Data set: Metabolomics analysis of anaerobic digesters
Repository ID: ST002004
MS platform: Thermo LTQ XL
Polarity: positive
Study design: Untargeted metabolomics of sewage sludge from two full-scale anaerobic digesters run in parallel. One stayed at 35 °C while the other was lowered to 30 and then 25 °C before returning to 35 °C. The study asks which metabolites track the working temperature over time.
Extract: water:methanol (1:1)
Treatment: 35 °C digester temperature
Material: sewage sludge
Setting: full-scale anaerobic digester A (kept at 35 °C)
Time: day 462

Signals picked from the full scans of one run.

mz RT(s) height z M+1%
114.091 155 1.0e4 - -
252.103 156 3.9e4 - -
252.115 156 3.3e4 - -
268.098 156 1.5e4 - -
285.228 156 7.6e3 - -
286.119 157 1.5e4 - -
118.086 157 1.1e4 - -
88.075 158 2.6e5 - -
252.121 158 1.3e4 - -
252.125 158 7.0e3 - -
181.027 159 1.2e4 - -
152.959 160 9.7e3 - -
244.190 160 7.1e3 - -
537.214 162 1.0e4 - -
166.974 162 8.8e3 - -
105.042 162 7.0e3 - -
252.101 163 1.8e4 - -
123.092 163 9.4e3 - -
184.928 163 7.1e3 - -
252.113 165 2.7e4 - -
136.061 166 3.9e5 - -
60.044 166 3.1e5 - -
287.116 166 5.6e4 - -
454.346 166 1.3e4 - -
419.276 166 8.6e3 - -
148.096 167 3.4e4 - -
283.174 167 2.0e4 - -
268.097 167 1.5e4 - -
137.043 167 1.3e4 - -
254.116 167 1.2e4 - -
254.114 167 9.4e3 - -
165.113 167 8.3e3 - -
96.921 168 9.7e3 - -
137.042 168 9.3e3 - -
300.201 169 3.7e4 - -
136.061 170 3.7e5 - -
105.042 170 1.1e4 - -
356.352 170 9.2e3 - -
388.147 170 7.6e3 - -
60.044 171 3.1e5 - -
252.103 171 2.4e4 - -
269.101 171 1.5e4 - -
270.108 171 7.3e3 - -
118.086 172 1.7e4 - -
288.117 174 9.1e3 - -
286.107 175 7.6e3 - -
64.015 176 2.5e5 - -
83.060 177 2.8e4 - -
268.108 178 1.3e4 - -
139.050 178 8.7e3 - -
269.107 179 8.5e4 - -
286.119 179 1.4e4 - -
553.209 179 9.8e3 - -
59.060 180 2.1e5 - -
168.932 182 1.1e4 - -
105.042 182 9.2e3 - -
60.044 184 3.0e5 - -
64.015 185 3.5e5 - -
200.902 186 1.4e4 - -
88.075 187 3.0e5 - -
64.015 188 3.7e5 - -
60.044 188 3.3e5 - -
69.044 188 1.2e5 - -
165.113 188 8.5e3 - -
224.114 188 8.3e3 - -
252.103 188 7.5e3 - -
59.060 189 2.1e5 1 2
175.001 189 2.1e4 - -
286.119 189 1.4e4 - -
105.042 190 1.1e4 - -
88.075 192 3.3e5 - -
64.015 193 3.3e5 - -
69.044 193 1.2e5 - -
81.987 193 2.6e4 - -
136.061 194 2.7e5 - -
88.075 194 2.7e5 - -
268.110 194 1.1e4 - -
268.098 194 1.0e4 - -
83.060 197 2.8e4 - -
114.091 198 1.0e4 - -
330.336 201 1.4e4 - -
136.061 202 4.0e5 - -
64.015 202 3.9e5 - -
60.044 202 3.4e5 - -
88.075 202 3.4e5 - -
59.060 202 2.5e5 - -
165.113 202 8.9e3 - -
96.921 202 8.8e3 - -
163.017 203 1.7e4 - -
165.113 206 9.0e3 - -
227.127 206 7.6e3 - -
231.170 207 1.5e4 - -
89.079 207 8.2e3 - -
118.086 208 1.1e4 - -
311.146 208 8.7e3 - -
199.038 208 7.6e3 - -
59.060 209 2.1e5 - -
60.044 211 3.6e5 - -
59.060 212 2.4e5 - -
159.043 212 7.2e4 - -
291.048 212 3.0e4 1 12
124.086 212 1.2e4 - -
64.015 213 4.1e5 - -
253.093 213 7.1e4 1 12
263.009 213 1.3e4 - -
182.948 213 1.2e4 - -
268.097 213 1.2e4 - -
286.120 213 8.4e3 - -
272.100 213 7.9e3 - -
288.117 213 7.6e3 - -
300.965 213 7.4e3 - -
69.044 214 1.4e5 1 3
166.974 214 1.0e4 - -
81.044 217 7.5e3 - -
64.015 218 2.9e5 - -
328.321 219 1.3e4 - -
138.042 220 1.2e4 - -
286.108 220 8.9e3 - -
399.259 220 7.5e3 - -
152.959 221 1.1e4 - -
80.947 221 9.5e3 - -
126.065 221 7.6e3 - -
60.044 223 3.7e5 - -
242.080 223 3.0e4 - -
268.099 223 8.4e3 - -
83.060 224 2.6e4 - -
114.091 224 1.0e4 - -
60.044 225 3.3e5 - -
182.948 225 1.3e4 - -
283.026 225 7.0e3 - -
59.060 227 2.4e5 - -
286.118 227 1.9e4 - -
123.091 227 1.4e4 - -
136.061 229 4.0e5 - -
114.091 229 1.3e4 - -
225.054 230 4.9e4 - -
88.075 231 3.7e5 - -
286.119 233 1.8e4 - -
112.050 234 8.8e3 - -
113.070 235 1.0e4 - -
137.065 236 9.8e3 - -
377.145 237 2.0e4 - -
268.097 237 1.3e4 - -
164.110 238 1.1e5 - -
546.400 238 7.6e3 - -
177.032 239 3.6e4 - -
105.042 239 1.1e4 - -
344.227 240 3.6e4 - -
272.196 240 7.0e3 - -
164.037 241 9.4e3 - -
142.016 242 4.1e4 - -
114.091 242 1.6e4 - -
60.044 244 3.4e5 - -
81.987 244 2.5e4 - -
165.113 244 8.2e3 - -
286.105 244 7.5e3 - -
60.044 246 3.1e5 - -
179.972 247 1.4e4 - -
399.260 247 1.4e4 - -
113.071 247 9.0e3 - -
80.993 247 7.7e3 - -
60.044 249 3.6e5 - -
286.120 249 1.3e4 - -
88.075 250 4.0e5 - -
59.060 250 2.3e5 - -
164.110 250 1.4e5 - -
177.032 250 3.1e4 - -
111.066 251 4.3e4 - -
161.091 251 1.1e4 - -
82.052 251 7.4e3 - -
64.015 251 3.5e5 - -
269.088 251 1.0e5 - -
302.305 251 2.7e4 - -
141.065 251 1.0e4 - -
74.096 252 4.8e4 - -
373.350 253 7.3e3 - -
251.070 256 8.2e3 - -
496.420 256 7.5e3 - -
468.390 256 7.3e3 - -
60.044 258 3.6e5 - -
228.195 258 8.1e3 - -
96.921 258 7.2e3 - -
114.091 259 1.3e4 - -
268.097 259 1.1e4 - -
113.071 259 1.1e4 - -
81.044 259 8.9e3 - -
199.038 259 7.5e3 - -
259.106 260 1.1e4 - -
371.298 260 8.2e3 - -
284.222 260 8.2e3 - -
89.079 260 8.1e3 - -
100.112 260 7.7e3 - -
377.326 260 7.4e3 - -
270.091 261 1.1e4 - -
168.068 262 7.9e3 - -
244.190 263 3.5e4 1 14
226.180 263 1.5e4 - -
112.050 264 8.2e3 - -
286.120 265 1.2e4 - -
300.053 266 1.1e4 - -
286.106 266 1.1e4 - -
268.097 266 1.0e4 - -
88.075 267 3.6e5 - -
242.113 267 3.0e4 - -
230.175 268 8.2e3 - -
350.326 268 8.1e3 - -
439.381 268 7.2e3 - -
60.044 269 3.0e5 - -
141.032 269 9.3e3 - -
139.050 270 9.7e3 - -
111.066 272 2.7e4 - -
60.044 273 3.3e5 - -
88.075 274 3.5e5 - -
394.352 274 1.2e4 - -
288.117 274 9.1e3 - -
88.075 276 3.2e5 - -
164.110 278 1.8e5 - -
397.294 278 1.1e4 - -
325.072 278 7.4e3 - -
126.066 279 3.1e4 - -
59.060 280 2.3e5 - -
162.946 280 1.4e4 - -
88.075 280 3.7e5 - -
96.921 281 7.7e3 - -
268.097 282 1.1e4 - -
60.044 283 3.7e5 - -
198.922 283 1.3e4 - -
88.075 285 3.7e5 1 2
59.060 285 2.4e5 1 2
172.152 285 7.3e3 - -
143.081 286 1.4e4 - -
166.974 286 1.2e4 - -
96.921 286 1.1e4 - -
152.959 286 1.1e4 - -
60.044 287 3.1e5 - -
168.932 287 9.2e3 - -
279.159 288 1.2e4 - -
284.098 288 7.6e3 - -
171.149 290 6.8e4 - -
137.045 291 3.7e5 - -
164.110 291 1.9e5 - -
307.043 292 1.9e4 - -
81.044 292 7.6e3 - -
60.044 294 3.6e5 1 1
274.279 294 1.5e4 - -
491.298 294 1.4e4 - -
274.267 294 1.3e4 - -
165.113 294 1.1e4 - -
113.071 294 1.0e4 - -
288.116 294 7.0e3 - -
96.921 294 1.0e4 - -
112.896 294 8.7e3 - -
105.042 295 1.5e4 - -
213.054 295 1.1e4 - -
88.075 296 3.4e5 - -
512.415 296 9.9e3 - -
114.091 297 1.2e4 - -
570.456 297 7.8e3 - -
80.993 300 9.2e3 - -
164.110 302 2.0e5 - -
111.066 303 1.1e4 - -
288.117 303 8.4e3 - -
83.060 304 3.3e4 - -
274.268 304 1.6e4 - -
80.993 304 1.2e4 - -
126.066 304 1.0e4 - -
101.071 305 4.9e4 - -
268.097 306 2.0e4 - -
286.105 306 1.4e4 - -
96.921 306 1.1e4 - -
60.044 306 3.9e5 - -
164.110 306 2.2e5 - -
73.039 306 7.3e3 - -
144.982 308 9.6e4 - -
59.060 309 3.0e5 1 2
274.259 309 8.3e3 - -
388.254 311 2.6e4 1 19
526.430 311 1.2e4 - -
251.069 313 1.6e4 - -
206.024 313 9.8e3 - -
131.081 313 7.4e3 - -
269.080 315 7.9e4 - -
274.284 315 9.6e3 - -
59.060 316 3.0e5 - -
113.045 316 8.7e3 - -
144.982 317 8.8e4 - -
415.324 317 1.2e4 - -
368.028 317 8.7e3 - -
287.116 318 9.8e4 - -
286.108 318 1.3e4 - -
326.065 318 7.9e3 - -
59.060 318 3.7e5 - -
60.044 318 3.5e5 1 2
164.110 318 2.6e5 - -
118.086 318 2.2e4 - -
408.368 318 7.9e3 - -
88.075 319 3.2e5 - -
274.258 319 8.7e3 - -
274.262 320 1.1e4 - -
570.457 320 8.6e3 - -
424.363 320 8.0e3 - -
274.279 321 4.1e4 1 20
274.267 321 3.8e4 1 23
286.107 321 2.4e4 - -
81.044 321 8.2e3 - -
325.072 322 1.1e4 - -
300.965 324 9.5e3 - -
286.120 325 1.8e4 - -
96.921 325 1.5e4 - -
114.091 325 1.2e4 - -
151.096 325 9.7e3 - -
270.083 325 7.9e3 - -
89.079 325 7.5e3 - -
127.086 325 7.1e3 - -
164.110 326 3.4e5 - -
370.295 326 3.8e4 - -
286.123 326 1.2e4 - -
210.079 326 8.5e3 - -
129.065 326 7.0e3 - -
274.260 327 1.4e4 - -
286.098 327 7.5e3 - -
88.075 329 2.9e5 - -
414.321 329 4.0e4 - -
111.066 329 2.1e4 - -
370.331 329 1.5e4 - -
140.002 329 1.1e4 - -
391.284 329 9.3e3 - -
571.219 329 6.9e3 - -
60.044 329 3.5e5 - -
181.028 329 1.9e4 - -
307.036 329 1.5e4 - -
286.105 329 1.4e4 - -
435.251 329 1.0e4 - -
112.896 329 8.6e3 - -
274.142 329 7.2e3 - -
145.097 330 8.5e3 - -
112.050 331 2.8e5 1 2
177.032 331 4.2e4 - -
441.343 331 9.3e3 - -
199.188 331 7.4e3 - -
172.152 331 7.1e3 - -
228.196 332 7.7e3 - -
350.326 333 7.4e3 - -
227.127 333 7.4e3 - -
164.110 334 4.1e5 - -
287.117 334 1.2e5 - -
146.980 334 4.0e4 - -
515.242 334 1.8e4 1 51
386.238 334 1.3e4 - -
124.087 334 1.1e4 - -
274.287 334 1.1e4 - -
289.113 334 9.5e3 - -
286.106 336 1.5e4 - -
286.121 336 1.4e4 - -
104.992 337 2.2e4 - -
182.948 337 2.2e4 - -
181.028 337 2.1e4 - -
69.044 338 1.6e5 - -
101.071 338 7.0e4 - -
274.267 338 1.8e4 - -
96.921 338 1.4e4 - -
152.959 338 1.3e4 - -
144.982 339 1.3e5 - -
288.110 339 7.2e4 - -
79.029 339 8.3e3 - -
274.258 339 7.9e3 - -
358.367 339 7.8e3 - -
165.113 340 2.5e4 - -
200.902 340 1.7e4 - -
325.073 340 1.4e4 - -
152.056 341 8.5e4 - -
143.081 341 1.4e4 - -
242.284 341 8.3e3 - -
81.520 341 7.9e3 - -
114.091 342 2.0e4 - -
123.092 342 1.4e4 - -
242.080 342 1.2e4 - -
404.248 343 1.2e4 - -
179.972 343 7.4e3 - -
309.098 343 7.2e3 - -
184.928 344 1.1e4 - -
386.238 344 1.0e4 - -
101.071 345 6.9e4 - -
105.042 345 2.2e4 - -
284.222 345 1.0e4 - -
389.062 345 7.8e3 - -
60.044 346 3.1e5 - -
286.107 347 1.4e4 - -
571.219 347 9.2e3 - -
200.022 347 7.9e3 - -
268.097 348 1.7e4 - -
286.099 348 7.8e3 - -
258.181 348 6.9e3 - -
81.044 349 9.5e3 - -
514.207 349 9.3e3 - -
368.028 349 8.7e3 - -
228.092 349 8.0e3 - -
81.987 349 6.3e4 - -
288.118 349 1.3e4 - -
274.268 349 9.9e3 - -
